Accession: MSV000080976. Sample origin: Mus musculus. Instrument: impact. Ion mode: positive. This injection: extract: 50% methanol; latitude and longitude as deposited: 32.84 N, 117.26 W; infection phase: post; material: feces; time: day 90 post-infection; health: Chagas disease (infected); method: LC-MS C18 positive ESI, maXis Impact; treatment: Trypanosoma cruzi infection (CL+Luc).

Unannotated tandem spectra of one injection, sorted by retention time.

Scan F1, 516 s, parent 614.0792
mz=611.069 int=100
mz=610.732 int=72
mz=611.401 int=49
mz=175.137 int=32
mz=117.097 int=25
mz=611.742 int=25
mz=447.297 int=23
mz=389.252 int=23
mz=563.380 int=22
mz=505.334 int=18
mz=581.309 int=15
mz=447.256 int=15
mz=313.205 int=12
mz=103.045 int=12

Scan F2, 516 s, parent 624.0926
mz=622.032 int=100
mz=117.097 int=69
mz=389.254 int=54
mz=115.082 int=46
mz=447.296 int=40
mz=621.068 int=39
mz=175.138 int=36
mz=133.090 int=36
mz=621.418 int=34
mz=233.180 int=30
mz=620.739 int=30
mz=563.375 int=29
mz=503.321 int=29
mz=505.337 int=25

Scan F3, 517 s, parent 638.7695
mz=389.255 int=100
mz=505.342 int=97
mz=447.296 int=93
mz=117.096 int=93
mz=563.379 int=67
mz=133.092 int=51
mz=175.138 int=50
mz=331.210 int=46
mz=539.308 int=45
mz=188.108 int=43
mz=371.242 int=39
mz=99.089 int=38
mz=481.265 int=36
mz=621.418 int=34

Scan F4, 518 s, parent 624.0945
mz=505.339 int=100
mz=622.029 int=88
mz=389.253 int=84
mz=117.098 int=82
mz=175.137 int=62
mz=621.411 int=61
mz=447.292 int=58
mz=563.378 int=47
mz=133.092 int=46
mz=621.072 int=44
mz=331.212 int=43
mz=520.323 int=32
mz=99.086 int=32
mz=495.281 int=32

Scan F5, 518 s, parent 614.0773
mz=611.069 int=100
mz=610.736 int=85
mz=611.401 int=50
mz=117.097 int=19
mz=611.738 int=18
mz=447.290 int=13
mz=313.201 int=9
mz=389.254 int=8
mz=612.070 int=8
mz=505.330 int=7
mz=331.212 int=6
mz=437.242 int=6
mz=407.193 int=6
mz=175.139 int=6

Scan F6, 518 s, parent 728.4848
mz=728.482 int=100
mz=175.139 int=7
mz=389.254 int=5
mz=447.260 int=4
mz=117.097 int=4
mz=505.307 int=4
mz=447.294 int=4
mz=233.180 int=3
mz=117.061 int=3
mz=306.282 int=3
mz=157.127 int=3
mz=679.430 int=3
mz=563.344 int=3
mz=313.204 int=2

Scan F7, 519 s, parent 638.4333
mz=635.079 int=100
mz=635.412 int=75
mz=117.098 int=64
mz=447.293 int=62
mz=389.252 int=56
mz=505.336 int=55
mz=133.091 int=50
mz=563.381 int=41
mz=635.742 int=41
mz=177.118 int=39
mz=175.136 int=39
mz=99.086 int=37
mz=331.215 int=37
mz=87.051 int=36

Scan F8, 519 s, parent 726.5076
mz=117.097 int=100
mz=175.138 int=73
mz=447.298 int=57
mz=233.177 int=54
mz=447.259 int=49
mz=505.301 int=49
mz=186.129 int=45
mz=157.127 int=45
mz=99.088 int=44
mz=389.255 int=42
mz=621.388 int=42
mz=505.332 int=38
mz=563.339 int=38
mz=699.484 int=37

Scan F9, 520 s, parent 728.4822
mz=728.481 int=100
mz=117.098 int=8
mz=175.138 int=5
mz=389.249 int=4
mz=447.262 int=4
mz=157.109 int=4
mz=447.291 int=3
mz=389.224 int=3
mz=505.332 int=3
mz=563.345 int=3
mz=233.179 int=3
mz=505.301 int=3
mz=621.387 int=3
mz=117.060 int=3

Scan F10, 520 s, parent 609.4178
mz=447.295 int=100
mz=117.097 int=82
mz=175.137 int=74
mz=389.254 int=73
mz=505.335 int=67
mz=393.216 int=53
mz=563.377 int=41
mz=606.051 int=39
mz=177.117 int=38
mz=313.203 int=36
mz=451.247 int=31
mz=99.086 int=31
mz=133.092 int=31
mz=606.391 int=30

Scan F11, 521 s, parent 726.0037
mz=117.097 int=100
mz=175.138 int=64
mz=389.251 int=48
mz=447.294 int=44
mz=505.305 int=42
mz=389.216 int=40
mz=233.181 int=39
mz=679.422 int=33
mz=703.461 int=33
mz=306.285 int=26
mz=621.385 int=26
mz=186.129 int=25
mz=563.338 int=24
mz=117.061 int=23

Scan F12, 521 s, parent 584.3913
mz=581.385 int=100
mz=581.716 int=82
mz=582.051 int=61
mz=582.372 int=59
mz=299.141 int=27
mz=389.256 int=22
mz=582.868 int=20
mz=117.098 int=20
mz=505.343 int=13
mz=563.376 int=12
mz=175.138 int=11
mz=331.212 int=11
mz=313.200 int=11
mz=582.713 int=10

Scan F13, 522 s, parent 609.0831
mz=447.294 int=100
mz=117.097 int=83
mz=389.250 int=61
mz=605.727 int=56
mz=175.136 int=56
mz=505.334 int=50
mz=563.381 int=49
mz=606.067 int=48
mz=115.082 int=48
mz=133.091 int=45
mz=567.335 int=44
mz=331.211 int=40
mz=469.294 int=35
mz=509.295 int=34

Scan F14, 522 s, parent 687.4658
mz=175.139 int=100
mz=133.092 int=99
mz=117.098 int=97
mz=629.429 int=69
mz=629.753 int=66
mz=89.067 int=50
mz=233.178 int=48
mz=684.107 int=47
mz=685.465 int=46
mz=463.295 int=44
mz=177.119 int=43
mz=349.189 int=42
mz=563.374 int=42
mz=609.383 int=39

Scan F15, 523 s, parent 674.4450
mz=674.440 int=100
mz=670.963 int=81
mz=671.462 int=58
mz=117.097 int=19
mz=671.962 int=13
mz=177.118 int=9
mz=672.415 int=9
mz=672.745 int=9
mz=670.462 int=8
mz=614.750 int=8
mz=672.090 int=8
mz=133.092 int=7
mz=672.461 int=7
mz=505.325 int=7

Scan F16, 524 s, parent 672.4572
mz=670.457 int=100
mz=669.447 int=18
mz=669.953 int=15
mz=117.097 int=12
mz=133.092 int=9
mz=505.335 int=5
mz=615.082 int=5
mz=87.051 int=4
mz=233.179 int=4
mz=177.118 int=4
mz=625.377 int=4
mz=521.332 int=3
mz=175.138 int=3
mz=639.392 int=3

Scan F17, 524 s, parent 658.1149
mz=117.097 int=100
mz=175.139 int=87
mz=133.092 int=76
mz=389.255 int=69
mz=655.431 int=69
mz=655.100 int=67
mz=177.119 int=60
mz=115.081 int=59
mz=87.052 int=53
mz=505.338 int=50
mz=89.067 int=46
mz=449.278 int=40
mz=99.089 int=40
mz=233.181 int=39

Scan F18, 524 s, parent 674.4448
mz=674.444 int=100
mz=670.958 int=64
mz=671.456 int=35
mz=117.097 int=13
mz=672.414 int=13
mz=671.963 int=12
mz=672.746 int=12
mz=133.092 int=11
mz=505.336 int=10
mz=672.091 int=8
mz=157.127 int=8
mz=166.098 int=7
mz=87.051 int=7
mz=477.296 int=7

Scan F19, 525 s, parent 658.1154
mz=117.098 int=100
mz=175.137 int=94
mz=655.091 int=70
mz=133.091 int=64
mz=99.087 int=58
mz=655.431 int=58
mz=447.296 int=57
mz=233.181 int=52
mz=389.249 int=51
mz=654.763 int=49
mz=600.739 int=44
mz=115.082 int=43
mz=87.051 int=41
mz=651.430 int=40

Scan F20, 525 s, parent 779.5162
mz=779.516 int=100
mz=117.097 int=7
mz=175.139 int=6
mz=233.180 int=5
mz=99.087 int=4
mz=607.368 int=4
mz=389.253 int=4
mz=447.295 int=4
mz=186.130 int=4
mz=665.408 int=4
mz=563.376 int=4
mz=157.111 int=4
mz=491.284 int=4
mz=505.334 int=3

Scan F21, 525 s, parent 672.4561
mz=670.457 int=100
mz=669.448 int=23
mz=117.097 int=20
mz=669.953 int=14
mz=133.091 int=11
mz=89.066 int=9
mz=175.139 int=8
mz=389.255 int=7
mz=669.769 int=6
mz=447.289 int=6
mz=670.376 int=6
mz=669.098 int=5
mz=157.129 int=5
mz=505.348 int=5

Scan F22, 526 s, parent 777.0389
mz=117.097 int=100
mz=175.137 int=76
mz=389.254 int=53
mz=447.293 int=52
mz=723.453 int=49
mz=233.181 int=44
mz=186.130 int=39
mz=752.499 int=37
mz=665.407 int=36
mz=99.088 int=35
mz=549.326 int=33
mz=157.127 int=33
mz=157.110 int=33
mz=607.369 int=32

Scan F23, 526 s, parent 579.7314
mz=389.257 int=100
mz=117.098 int=84
mz=175.138 int=78
mz=576.711 int=78
mz=447.301 int=76
mz=331.212 int=73
mz=505.335 int=72
mz=299.144 int=62
mz=371.248 int=58
mz=576.381 int=55
mz=577.390 int=51
mz=563.382 int=50
mz=313.203 int=48
mz=133.092 int=48

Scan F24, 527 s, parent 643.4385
mz=117.096 int=100
mz=640.417 int=87
mz=133.092 int=82
mz=640.080 int=57
mz=175.138 int=55
mz=233.180 int=53
mz=389.253 int=50
mz=447.293 int=50
mz=89.068 int=46
mz=505.331 int=45
mz=641.422 int=40
mz=563.383 int=39
mz=177.117 int=38
mz=115.080 int=36

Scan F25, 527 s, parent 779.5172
mz=779.515 int=100
mz=117.097 int=8
mz=433.244 int=6
mz=389.256 int=5
mz=175.139 int=5
mz=447.293 int=4
mz=186.129 int=4
mz=563.376 int=4
mz=233.177 int=3
mz=491.282 int=3
mz=505.338 int=3
mz=665.405 int=3
mz=157.128 int=3
mz=607.367 int=3

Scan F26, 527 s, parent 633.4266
mz=630.416 int=100
mz=630.081 int=67
mz=630.750 int=60
mz=631.085 int=33
mz=447.293 int=19
mz=117.097 int=18
mz=631.416 int=12
mz=389.253 int=11
mz=133.092 int=10
mz=505.335 int=9
mz=175.137 int=9
mz=563.371 int=9
mz=630.359 int=8
mz=407.192 int=8

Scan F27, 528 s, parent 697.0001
mz=117.097 int=100
mz=175.139 int=77
mz=505.335 int=76
mz=389.254 int=73
mz=447.295 int=72
mz=563.382 int=60
mz=679.464 int=43
mz=621.423 int=42
mz=233.178 int=42
mz=99.087 int=35
mz=157.128 int=32
mz=186.128 int=31
mz=331.212 int=28
mz=313.204 int=27

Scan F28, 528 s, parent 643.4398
mz=117.096 int=100
mz=447.296 int=97
mz=505.333 int=93
mz=133.091 int=83
mz=389.256 int=81
mz=621.416 int=74
mz=640.418 int=71
mz=175.137 int=67
mz=563.380 int=54
mz=157.129 int=52
mz=611.367 int=51
mz=491.315 int=50
mz=115.082 int=49
mz=640.078 int=45

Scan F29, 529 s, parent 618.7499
mz=615.743 int=100
mz=615.404 int=66
mz=616.073 int=62
mz=616.407 int=31
mz=447.296 int=24
mz=117.096 int=23
mz=389.253 int=22
mz=505.338 int=19
mz=175.138 int=19
mz=595.329 int=14
mz=133.090 int=12
mz=363.165 int=12
mz=157.128 int=12
mz=313.203 int=11

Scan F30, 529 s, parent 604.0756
mz=600.727 int=100
mz=447.293 int=85
mz=117.097 int=73
mz=175.137 int=70
mz=389.250 int=70
mz=563.382 int=59
mz=601.071 int=58
mz=601.401 int=58
mz=505.340 int=54
mz=133.091 int=40
mz=490.296 int=35
mz=371.240 int=34
mz=87.051 int=31
mz=331.210 int=30

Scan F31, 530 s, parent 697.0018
mz=117.097 int=100
mz=389.254 int=82
mz=447.294 int=79
mz=175.139 int=77
mz=693.784 int=68
mz=505.335 int=62
mz=563.380 int=60
mz=621.419 int=51
mz=233.178 int=48
mz=693.455 int=46
mz=331.212 int=33
mz=115.081 int=33
mz=448.295 int=33
mz=679.464 int=30

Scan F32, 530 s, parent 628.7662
mz=505.333 int=100
mz=117.097 int=99
mz=389.254 int=91
mz=447.294 int=77
mz=625.380 int=75
mz=175.137 int=73
mz=563.379 int=55
mz=621.419 int=52
mz=89.068 int=52
mz=157.126 int=44
mz=626.074 int=39
mz=625.731 int=39
mz=133.094 int=37
mz=393.214 int=37

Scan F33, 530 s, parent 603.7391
mz=600.730 int=100
mz=601.063 int=92
mz=601.401 int=61
mz=117.097 int=35
mz=389.254 int=35
mz=447.296 int=34
mz=601.738 int=28
mz=175.138 int=25
mz=505.343 int=21
mz=519.314 int=19
mz=563.374 int=18
mz=99.087 int=17
mz=133.092 int=16
mz=319.137 int=15

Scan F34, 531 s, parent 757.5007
mz=757.502 int=100
mz=117.097 int=7
mz=175.137 int=7
mz=447.293 int=6
mz=505.331 int=6
mz=233.178 int=4
mz=737.476 int=4
mz=186.128 int=4
mz=389.251 int=4
mz=621.406 int=4
mz=563.349 int=4
mz=389.216 int=3
mz=99.089 int=3
mz=679.433 int=3

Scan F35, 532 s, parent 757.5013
mz=757.502 int=100
mz=117.097 int=9
mz=447.294 int=7
mz=175.137 int=7
mz=389.252 int=6
mz=505.333 int=5
mz=99.087 int=5
mz=505.299 int=5
mz=115.082 int=4
mz=157.128 int=4
mz=186.128 int=4
mz=621.391 int=4
mz=679.427 int=4
mz=447.260 int=4

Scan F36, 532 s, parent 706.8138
mz=117.097 int=100
mz=133.091 int=83
mz=175.138 int=62
mz=177.119 int=60
mz=115.081 int=54
mz=447.290 int=41
mz=648.770 int=40
mz=703.786 int=39
mz=649.104 int=35
mz=99.087 int=35
mz=87.052 int=29
mz=670.461 int=29
mz=166.094 int=28
mz=233.178 int=27

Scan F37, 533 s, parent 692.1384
mz=117.098 int=100
mz=175.137 int=66
mz=99.087 int=52
mz=115.082 int=43
mz=447.297 int=42
mz=621.418 int=40
mz=177.116 int=39
mz=89.066 int=37
mz=689.123 int=37
mz=563.376 int=37
mz=133.090 int=36
mz=689.450 int=36
mz=389.253 int=34
mz=505.327 int=34

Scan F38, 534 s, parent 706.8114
mz=117.098 int=100
mz=133.091 int=77
mz=175.138 int=67
mz=99.087 int=46
mz=177.118 int=46
mz=649.110 int=43
mz=89.066 int=42
mz=233.179 int=40
mz=157.127 int=40
mz=703.778 int=40
mz=389.252 int=36
mz=703.458 int=36
mz=648.770 int=36
mz=115.080 int=34

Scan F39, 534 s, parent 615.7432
mz=615.740 int=100
mz=447.290 int=20
mz=389.251 int=14
mz=117.097 int=13
mz=505.330 int=11
mz=133.090 int=10
mz=563.375 int=10
mz=581.349 int=7
mz=418.257 int=7
mz=175.137 int=7
mz=331.212 int=6
mz=313.200 int=6
mz=407.224 int=5
mz=476.296 int=5

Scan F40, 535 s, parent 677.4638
mz=175.138 int=100
mz=674.441 int=93
mz=117.097 int=89
mz=133.093 int=67
mz=674.777 int=58
mz=115.082 int=56
mz=177.117 int=48
mz=674.109 int=45
mz=505.331 int=39
mz=87.052 int=38
mz=447.296 int=38
mz=675.111 int=38
mz=99.088 int=38
mz=405.248 int=37

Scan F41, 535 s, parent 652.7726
mz=117.097 int=100
mz=649.423 int=89
mz=649.760 int=81
mz=650.099 int=78
mz=389.249 int=48
mz=175.138 int=44
mz=447.293 int=38
mz=650.425 int=37
mz=563.376 int=34
mz=233.181 int=32
mz=133.091 int=31
mz=99.086 int=31
mz=505.327 int=30
mz=630.081 int=26

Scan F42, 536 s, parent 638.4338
mz=87.051 int=100
mz=635.409 int=57
mz=117.097 int=56
mz=175.138 int=52
mz=389.251 int=42
mz=635.074 int=40
mz=447.298 int=35
mz=99.087 int=31
mz=617.411 int=30
mz=133.093 int=29
mz=157.129 int=28
mz=635.147 int=28
mz=331.211 int=27
mz=621.423 int=27

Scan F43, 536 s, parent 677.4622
mz=117.097 int=100
mz=175.139 int=88
mz=674.113 int=61
mz=87.051 int=59
mz=505.333 int=57
mz=115.082 int=55
mz=133.090 int=55
mz=99.086 int=54
mz=177.119 int=54
mz=89.066 int=51
mz=389.247 int=49
mz=447.290 int=42
mz=674.444 int=40
mz=233.179 int=38

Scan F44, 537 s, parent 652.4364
mz=649.427 int=100
mz=649.763 int=76
mz=650.097 int=56
mz=650.431 int=38
mz=117.097 int=30
mz=175.138 int=28
mz=447.294 int=15
mz=649.076 int=14
mz=115.082 int=12
mz=133.091 int=12
mz=639.358 int=11
mz=650.758 int=11
mz=233.180 int=10
mz=389.254 int=10

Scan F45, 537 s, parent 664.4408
mz=664.439 int=100
mz=117.097 int=17
mz=175.138 int=12
mz=133.091 int=12
mz=661.423 int=10
mz=661.747 int=10
mz=389.251 int=8
mz=177.117 int=8
mz=447.291 int=8
mz=505.326 int=8
mz=637.412 int=7
mz=653.406 int=7
mz=233.178 int=7
mz=563.375 int=6

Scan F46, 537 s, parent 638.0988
mz=635.083 int=100
mz=117.096 int=93
mz=87.053 int=80
mz=447.295 int=79
mz=635.151 int=79
mz=99.088 int=75
mz=635.409 int=66
mz=233.178 int=63
mz=389.255 int=61
mz=175.137 int=53
mz=634.755 int=53
mz=635.736 int=47
mz=313.198 int=44
mz=115.079 int=43

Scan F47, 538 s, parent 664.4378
mz=664.439 int=100
mz=117.097 int=15
mz=133.091 int=11
mz=505.337 int=10
mz=447.294 int=9
mz=661.747 int=9
mz=175.138 int=8
mz=563.380 int=8
mz=661.423 int=8
mz=177.118 int=7
mz=389.251 int=7
mz=115.081 int=7
mz=662.417 int=7
mz=662.737 int=7

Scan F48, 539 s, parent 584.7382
mz=301.160 int=100
mz=389.253 int=62
mz=299.141 int=57
mz=117.097 int=45
mz=313.204 int=43
mz=551.339 int=37
mz=447.296 int=36
mz=582.368 int=36
mz=505.330 int=34
mz=175.139 int=32
mz=331.211 int=27
mz=563.375 int=26
mz=493.300 int=25
mz=319.170 int=22

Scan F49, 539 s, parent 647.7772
mz=645.092 int=100
mz=117.097 int=83
mz=644.757 int=77
mz=99.088 int=57
mz=175.138 int=51
mz=133.093 int=43
mz=389.251 int=43
mz=645.425 int=39
mz=87.051 int=34
mz=115.083 int=33
mz=157.127 int=33
mz=645.751 int=32
mz=255.164 int=30
mz=396.134 int=29

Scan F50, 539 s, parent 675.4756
mz=673.768 int=100
mz=673.437 int=96
mz=117.097 int=83
mz=447.293 int=57
mz=175.139 int=50
mz=389.253 int=50
mz=133.091 int=47
mz=505.333 int=40
mz=649.763 int=34
mz=115.081 int=34
mz=89.067 int=33
mz=233.179 int=33
mz=621.422 int=33
mz=563.371 int=30

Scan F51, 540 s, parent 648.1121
mz=117.097 int=100
mz=133.092 int=93
mz=175.139 int=71
mz=644.749 int=67
mz=645.095 int=66
mz=505.329 int=56
mz=447.294 int=55
mz=89.066 int=51
mz=99.087 int=47
mz=621.418 int=41
mz=115.082 int=41
mz=177.118 int=38
mz=87.052 int=38
mz=595.370 int=35

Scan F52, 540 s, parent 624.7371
mz=624.738 int=100
mz=447.296 int=17
mz=622.027 int=15
mz=505.339 int=12
mz=389.255 int=12
mz=117.097 int=11
mz=563.377 int=10
mz=621.422 int=10
mz=175.137 int=8
mz=87.052 int=7
mz=331.213 int=7
mz=103.045 int=6
mz=89.067 int=6
mz=157.128 int=5

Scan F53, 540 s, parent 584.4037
mz=389.252 int=100
mz=301.157 int=99
mz=505.336 int=78
mz=447.288 int=78
mz=581.375 int=66
mz=581.047 int=61
mz=175.138 int=60
mz=331.209 int=58
mz=299.139 int=56
mz=371.245 int=55
mz=117.098 int=54
mz=582.369 int=53
mz=493.293 int=50
mz=233.179 int=47

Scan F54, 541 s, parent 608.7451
mz=447.294 int=100
mz=389.254 int=86
mz=605.727 int=76
mz=505.331 int=70
mz=175.138 int=68
mz=331.213 int=63
mz=117.097 int=61
mz=103.047 int=60
mz=606.401 int=46
mz=391.199 int=46
mz=563.384 int=44
mz=449.234 int=44
mz=233.183 int=43
mz=468.280 int=42

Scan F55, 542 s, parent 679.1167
mz=679.116 int=100
mz=447.293 int=17
mz=389.255 int=15
mz=117.097 int=14
mz=677.406 int=13
mz=505.336 int=12
mz=677.077 int=11
mz=175.139 int=10
mz=621.418 int=8
mz=99.087 int=8
mz=233.180 int=7
mz=563.381 int=7
mz=133.093 int=6
mz=655.387 int=6

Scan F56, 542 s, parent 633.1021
mz=630.411 int=100
mz=630.079 int=84
mz=117.097 int=82
mz=133.092 int=76
mz=175.138 int=74
mz=447.295 int=72
mz=89.066 int=71
mz=389.253 int=68
mz=630.750 int=58
mz=115.081 int=54
mz=563.370 int=47
mz=87.052 int=45
mz=99.087 int=45
mz=621.419 int=43

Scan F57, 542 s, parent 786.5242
mz=786.523 int=100
mz=117.097 int=6
mz=505.332 int=5
mz=175.137 int=4
mz=679.427 int=4
mz=389.253 int=4
mz=563.372 int=4
mz=621.386 int=4
mz=389.216 int=4
mz=505.301 int=4
mz=447.289 int=4
mz=447.263 int=4
mz=737.466 int=3
mz=157.127 int=3

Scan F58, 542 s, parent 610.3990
mz=610.398 int=100
mz=117.096 int=14
mz=447.297 int=10
mz=389.252 int=9
mz=505.330 int=8
mz=87.049 int=7
mz=175.137 int=7
mz=133.091 int=7
mz=565.319 int=6
mz=448.301 int=6
mz=507.327 int=5
mz=233.178 int=5
mz=391.195 int=5
mz=103.045 int=5

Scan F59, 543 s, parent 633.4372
mz=117.097 int=100
mz=447.296 int=86
mz=505.336 int=85
mz=389.250 int=62
mz=631.908 int=58
mz=630.077 int=57
mz=87.051 int=56
mz=630.415 int=55
mz=233.180 int=54
mz=89.066 int=51
mz=175.138 int=49
mz=133.090 int=48
mz=99.086 int=47
mz=115.081 int=46

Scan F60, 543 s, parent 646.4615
mz=644.422 int=100
mz=117.097 int=80
mz=644.083 int=77
mz=644.755 int=72
mz=621.416 int=59
mz=389.252 int=54
mz=447.297 int=51
mz=175.138 int=49
mz=133.092 int=43
mz=505.339 int=39
mz=563.380 int=38
mz=393.212 int=37
mz=469.292 int=32
mz=625.375 int=31

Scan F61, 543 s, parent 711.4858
mz=117.098 int=100
mz=708.464 int=98
mz=175.137 int=60
mz=89.066 int=46
mz=133.091 int=45
mz=115.081 int=44
mz=708.122 int=44
mz=177.117 int=43
mz=157.129 int=39
mz=99.087 int=39
mz=667.429 int=31
mz=708.799 int=31
mz=233.180 int=27
mz=144.084 int=26

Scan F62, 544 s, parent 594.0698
mz=447.296 int=100
mz=505.335 int=78
mz=563.378 int=72
mz=405.217 int=65
mz=389.250 int=64
mz=103.045 int=55
mz=591.394 int=53
mz=463.255 int=52
mz=175.139 int=50
mz=448.296 int=47
mz=417.251 int=39
mz=475.298 int=36
mz=331.201 int=35
mz=99.086 int=34

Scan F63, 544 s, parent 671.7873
mz=669.430 int=100
mz=669.935 int=65
mz=649.427 int=26
mz=669.102 int=26
mz=117.096 int=22
mz=649.760 int=20
mz=650.098 int=17
mz=668.775 int=16
mz=175.139 int=16
mz=563.380 int=14
mz=389.249 int=11
mz=177.117 int=11
mz=103.046 int=11
mz=669.762 int=11

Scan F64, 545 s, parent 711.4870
mz=117.097 int=100
mz=175.137 int=61
mz=133.092 int=60
mz=99.087 int=50
mz=708.131 int=50
mz=87.051 int=47
mz=708.465 int=47
mz=157.129 int=46
mz=177.117 int=38
mz=115.083 int=38
mz=233.179 int=36
mz=89.066 int=32
mz=653.440 int=29
mz=708.799 int=28

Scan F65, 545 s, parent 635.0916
mz=635.090 int=100
mz=505.330 int=16
mz=447.292 int=13
mz=389.250 int=12
mz=563.379 int=12
mz=117.098 int=11
mz=133.093 int=8
mz=175.137 int=8
mz=632.409 int=7
mz=233.178 int=7
mz=621.421 int=6
mz=418.256 int=6
mz=331.213 int=6
mz=349.185 int=5

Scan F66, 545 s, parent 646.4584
mz=644.424 int=100
mz=644.088 int=93
mz=644.757 int=53
mz=447.292 int=28
mz=505.334 int=24
mz=117.097 int=19
mz=389.255 int=18
mz=175.138 int=18
mz=621.424 int=17
mz=563.374 int=14
mz=625.379 int=13
mz=331.211 int=13
mz=393.211 int=13
mz=233.178 int=12

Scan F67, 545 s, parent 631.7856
mz=629.414 int=100
mz=117.098 int=92
mz=447.292 int=89
mz=629.744 int=86
mz=389.254 int=76
mz=505.336 int=66
mz=630.081 int=65
mz=349.184 int=43
mz=99.087 int=41
mz=563.382 int=40
mz=133.093 int=40
mz=621.420 int=36
mz=313.202 int=36
mz=175.137 int=32

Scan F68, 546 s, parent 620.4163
mz=620.414 int=100
mz=117.097 int=11
mz=447.295 int=10
mz=175.139 int=8
mz=505.335 int=8
mz=389.256 int=8
mz=563.380 int=6
mz=313.202 int=6
mz=363.202 int=5
mz=89.067 int=5
mz=115.081 int=5
mz=87.051 int=4
mz=133.091 int=4
mz=595.366 int=4

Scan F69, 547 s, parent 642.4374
mz=640.410 int=100
mz=639.416 int=72
mz=117.097 int=60
mz=639.751 int=55
mz=640.914 int=49
mz=175.138 int=47
mz=620.083 int=41
mz=640.091 int=31
mz=115.081 int=31
mz=447.297 int=30
mz=620.744 int=29
mz=157.128 int=27
mz=505.337 int=26
mz=389.255 int=26

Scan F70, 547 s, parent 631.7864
mz=629.744 int=100
mz=629.411 int=78
mz=630.078 int=53
mz=447.291 int=33
mz=117.098 int=31
mz=389.251 int=31
mz=505.329 int=24
mz=563.375 int=22
mz=621.419 int=19
mz=175.137 int=16
mz=133.094 int=14
mz=233.178 int=13
mz=87.051 int=12
mz=177.117 int=12

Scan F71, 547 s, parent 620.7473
mz=620.746 int=100
mz=447.295 int=20
mz=117.096 int=17
mz=505.338 int=17
mz=389.253 int=16
mz=563.378 int=14
mz=175.137 int=13
mz=313.201 int=12
mz=363.201 int=8
mz=331.215 int=8
mz=483.305 int=8
mz=595.373 int=8
mz=133.092 int=7
mz=305.159 int=7

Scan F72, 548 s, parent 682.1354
mz=679.452 int=100
mz=679.113 int=97
mz=117.097 int=86
mz=175.137 int=70
mz=678.780 int=69
mz=133.091 int=67
mz=177.119 int=53
mz=157.127 int=50
mz=389.251 int=43
mz=99.087 int=43
mz=233.180 int=38
mz=89.067 int=37
mz=505.333 int=36
mz=447.292 int=34

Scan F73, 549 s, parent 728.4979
mz=728.499 int=100
mz=505.336 int=14
mz=117.098 int=11
mz=447.296 int=11
mz=175.138 int=9
mz=389.253 int=9
mz=563.377 int=8
mz=621.416 int=6
mz=726.114 int=6
mz=726.802 int=6
mz=186.129 int=6
mz=157.127 int=5
mz=233.178 int=5
mz=679.462 int=5

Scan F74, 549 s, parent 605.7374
mz=605.737 int=100
mz=389.255 int=15
mz=447.294 int=13
mz=505.336 int=11
mz=117.097 int=10
mz=603.411 int=8
mz=563.374 int=7
mz=175.139 int=7
mz=432.270 int=7
mz=313.203 int=6
mz=435.264 int=6
mz=87.052 int=5
mz=133.092 int=5
mz=448.297 int=5

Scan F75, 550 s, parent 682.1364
mz=117.097 int=100
mz=679.448 int=71
mz=175.138 int=70
mz=679.116 int=66
mz=133.091 int=61
mz=99.087 int=60
mz=177.117 int=52
mz=447.294 int=49
mz=389.252 int=38
mz=115.081 int=37
mz=89.067 int=37
mz=233.180 int=36
mz=157.129 int=34
mz=405.247 int=28

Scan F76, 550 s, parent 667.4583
mz=664.441 int=100
mz=87.051 int=66
mz=664.106 int=63
mz=117.097 int=60
mz=175.138 int=53
mz=664.771 int=51
mz=133.093 int=44
mz=157.128 int=38
mz=233.180 int=29
mz=99.087 int=27
mz=563.375 int=25
mz=665.106 int=25
mz=505.335 int=23
mz=651.423 int=23

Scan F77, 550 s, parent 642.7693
mz=117.098 int=100
mz=639.754 int=95
mz=640.409 int=92
mz=447.291 int=69
mz=639.422 int=63
mz=389.254 int=54
mz=640.911 int=52
mz=175.138 int=52
mz=505.335 int=41
mz=640.089 int=40
mz=563.377 int=38
mz=620.418 int=37
mz=99.087 int=33
mz=620.081 int=29

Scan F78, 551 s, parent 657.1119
mz=654.103 int=100
mz=654.434 int=99
mz=654.771 int=70
mz=655.103 int=33
mz=117.098 int=17
mz=655.436 int=16
mz=175.136 int=14
mz=505.334 int=12
mz=621.418 int=12
mz=447.293 int=10
mz=389.252 int=10
mz=563.375 int=10
mz=133.091 int=10
mz=634.754 int=9

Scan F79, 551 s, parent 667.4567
mz=117.097 int=100
mz=87.051 int=76
mz=175.137 int=59
mz=133.092 int=52
mz=664.436 int=48
mz=99.087 int=47
mz=447.293 int=40
mz=389.250 int=39
mz=115.082 int=37
mz=664.103 int=35
mz=157.127 int=29
mz=449.277 int=28
mz=563.374 int=28
mz=89.067 int=27

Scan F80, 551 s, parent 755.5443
mz=117.097 int=100
mz=505.335 int=83
mz=175.138 int=81
mz=447.295 int=78
mz=389.254 int=59
mz=563.377 int=55
mz=621.418 int=45
mz=679.460 int=44
mz=157.128 int=38
mz=233.178 int=38
mz=737.502 int=35
mz=186.130 int=34
mz=751.816 int=33
mz=133.092 int=29

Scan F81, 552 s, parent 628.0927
mz=447.296 int=100
mz=389.251 int=91
mz=117.097 int=83
mz=175.136 int=62
mz=625.078 int=58
mz=605.398 int=58
mz=625.411 int=52
mz=563.374 int=52
mz=621.421 int=51
mz=605.743 int=50
mz=505.334 int=46
mz=497.303 int=45
mz=157.128 int=44
mz=233.178 int=43

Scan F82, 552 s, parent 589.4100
mz=447.295 int=100
mz=389.252 int=67
mz=505.332 int=56
mz=117.098 int=56
mz=587.885 int=43
mz=175.138 int=28
mz=563.373 int=28
mz=331.213 int=27
mz=233.179 int=24
mz=391.234 int=24
mz=565.371 int=23
mz=409.268 int=19
mz=177.118 int=18
mz=497.317 int=18

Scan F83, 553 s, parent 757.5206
mz=757.520 int=100
mz=505.335 int=10
mz=447.296 int=9
mz=117.097 int=8
mz=175.138 int=8
mz=563.378 int=8
mz=621.419 int=7
mz=389.254 int=7
mz=679.462 int=6
mz=737.501 int=5
mz=233.180 int=4
mz=186.129 int=4
mz=157.127 int=4
mz=331.212 int=3

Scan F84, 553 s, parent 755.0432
mz=117.097 int=100
mz=175.137 int=98
mz=447.294 int=86
mz=505.337 int=74
mz=563.378 int=64
mz=389.254 int=62
mz=621.419 int=58
mz=233.179 int=58
mz=679.461 int=47
mz=157.126 int=43
mz=157.110 int=38
mz=737.503 int=38
mz=186.130 int=37
mz=99.087 int=34

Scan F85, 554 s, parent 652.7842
mz=117.097 int=100
mz=175.137 int=80
mz=649.762 int=79
mz=133.092 int=69
mz=649.430 int=65
mz=505.334 int=62
mz=563.375 int=56
mz=99.088 int=55
mz=650.099 int=54
mz=157.126 int=50
mz=447.296 int=49
mz=389.251 int=47
mz=233.179 int=42
mz=637.415 int=38

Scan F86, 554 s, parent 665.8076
mz=663.764 int=100
mz=664.104 int=81
mz=117.097 int=81
mz=663.429 int=74
mz=505.337 int=56
mz=389.254 int=50
mz=447.292 int=48
mz=563.374 int=46
mz=175.138 int=44
mz=621.416 int=39
mz=133.092 int=37
mz=662.734 int=37
mz=87.052 int=34
mz=393.212 int=31

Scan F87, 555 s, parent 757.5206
mz=757.521 int=100
mz=505.335 int=9
mz=447.295 int=9
mz=117.097 int=8
mz=389.253 int=7
mz=175.138 int=7
mz=621.419 int=7
mz=563.378 int=7
mz=679.460 int=6
mz=737.501 int=5
mz=157.127 int=4
mz=186.130 int=4
mz=233.179 int=3
mz=157.109 int=3

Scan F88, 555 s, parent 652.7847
mz=117.098 int=100
mz=447.292 int=69
mz=505.337 int=69
mz=649.426 int=58
mz=389.253 int=54
mz=175.137 int=53
mz=649.760 int=47
mz=563.377 int=46
mz=157.128 int=45
mz=133.091 int=45
mz=115.081 int=35
mz=99.088 int=35
mz=621.420 int=34
mz=639.393 int=33

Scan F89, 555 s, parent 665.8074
mz=663.768 int=100
mz=663.430 int=87
mz=664.101 int=72
mz=389.254 int=44
mz=117.097 int=38
mz=447.294 int=37
mz=505.339 int=28
mz=563.375 int=24
mz=625.377 int=22
mz=621.419 int=19
mz=175.138 int=17
mz=393.214 int=17
mz=87.051 int=16
mz=662.738 int=15

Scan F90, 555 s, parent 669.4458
mz=669.444 int=100
mz=447.295 int=19
mz=117.097 int=15
mz=505.337 int=12
mz=389.252 int=11
mz=563.379 int=10
mz=469.291 int=9
mz=621.421 int=9
mz=175.137 int=9
mz=440.270 int=8
mz=393.212 int=7
mz=177.115 int=7
mz=157.129 int=7
mz=313.202 int=7

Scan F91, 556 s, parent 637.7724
mz=117.097 int=100
mz=635.410 int=85
mz=635.664 int=81
mz=175.138 int=67
mz=447.296 int=64
mz=505.338 int=59
mz=634.749 int=58
mz=389.250 int=52
mz=133.092 int=49
mz=635.910 int=44
mz=635.087 int=44
mz=621.417 int=41
mz=157.127 int=39
mz=636.166 int=38
